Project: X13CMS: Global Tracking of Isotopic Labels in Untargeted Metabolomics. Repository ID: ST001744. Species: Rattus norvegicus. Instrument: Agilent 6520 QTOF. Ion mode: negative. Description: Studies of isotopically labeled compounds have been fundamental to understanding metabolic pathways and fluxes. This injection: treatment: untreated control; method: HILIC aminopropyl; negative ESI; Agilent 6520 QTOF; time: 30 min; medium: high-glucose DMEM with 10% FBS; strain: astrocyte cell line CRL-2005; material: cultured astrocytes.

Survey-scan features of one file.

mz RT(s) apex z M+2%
697.286 90 1.4e6 1 9
695.305 90 1.7e5 1 -
731.272 90 1.0e5 1 16
447.130 90 4.6e4 1 -
653.295 90 1.1e4 1 37
698.404 91 3.7e5 1 10
714.406 91 2.8e5 1 12
734.387 91 8.9e4 1 42
761.407 91 5.1e4 - -
681.289 91 2.0e4 1 14
812.400 91 1.4e4 1 -
671.262 91 1.0e4 1 44
730.401 92 2.4e5 1 13
746.396 92 1.6e5 1 16
758.431 92 7.1e4 1 -
750.382 92 6.6e4 1 45
744.410 92 4.5e4 1 -
762.398 92 4.5e4 1 19
524.271 92 4.1e4 1 8
777.401 92 3.4e4 1 27
712.391 92 2.6e4 1 -
760.418 92 2.3e4 - -
728.389 92 2.3e4 1 -
793.396 92 2.1e4 1 27
844.395 92 1.2e4 1 -
540.266 93 7.1e4 1 8
766.376 93 4.2e4 1 44
774.425 93 3.7e4 1 -
790.421 93 3.4e4 1 30
782.372 93 2.4e4 1 49
776.410 93 1.5e4 - -
809.390 93 1.3e4 1 -
993.589 94 8.7e4 1 21
1003.703 95 2.0e4 1 28
157.122 95 1.8e4 - -
1061.745 95 1.5e4 1 29
205.158 96 4.2e5 1 -
343.167 96 2.0e5 1 -
329.044 96 2.9e4 - -
945.663 96 2.4e4 1 24
311.292 96 1.4e4 - -
283.262 97 4.5e6 1 3
417.319 97 1.8e6 1 5
715.602 97 5.5e5 1 12
393.274 97 2.4e5 1 34
403.302 97 2.4e5 1 5
613.535 97 3.6e4 1 -
219.173 97 2.8e4 - -
887.622 97 2.6e4 1 22
377.302 97 2.4e4 1 -
641.565 97 1.9e4 1 -
392.184 97 1.1e4 - -
59.015 98 5.9e5 1 -
687.571 98 1.6e5 1 12
44.999 98 7.4e4 - -
339.230 98 5.3e4 1 -
281.246 98 4.6e4 1 -
61.989 98 4.1e4 - -
829.578 98 2.3e4 1 -
177.127 98 2.1e4 - -
269.245 98 2.0e4 - -
415.301 98 2.0e4 1 -
45.995 98 1.6e4 - -
34.970 98 1.4e4 - -
255.231 99 1.5e6 1 2
389.288 99 5.4e5 1 5
197.096 99 7.6e4 1 -
375.272 99 6.0e4 1 -
371.277 99 4.1e4 1 -
297.241 99 3.7e4 - -
365.243 99 3.2e4 1 36
659.539 99 3.0e4 1 -
253.215 99 2.1e4 1 -
359.164 99 1.8e4 1 -
692.312 99 1.3e4 1 -
507.152 99 1.2e4 - -
713.498 99 1.2e4 - -
401.323 99 4.9e4 1 -
247.043 99 3.4e4 - -
227.199 99 1.8e4 - -
125.096 99 1.0e4 - -
771.499 100 3.0e5 1 14
743.466 100 1.0e5 1 14
149.094 100 9.3e4 1 -
1049.484 100 6.2e4 1 23
827.394 101 8.9e5 1 16
279.122 101 8.6e5 1 2
413.194 101 8.0e5 1 5
473.213 101 4.9e5 1 7
145.050 101 1.7e5 1 -
115.039 101 5.7e4 - -
85.029 101 5.3e4 1 -
459.198 101 4.9e4 1 -
449.170 101 4.4e4 1 35
431.325 101 4.1e4 - -
373.291 101 3.9e4 1 -
133.065 101 3.6e4 1 -
219.101 101 3.6e4 1 -
457.183 101 3.2e4 1 -
299.256 101 2.6e4 1 -
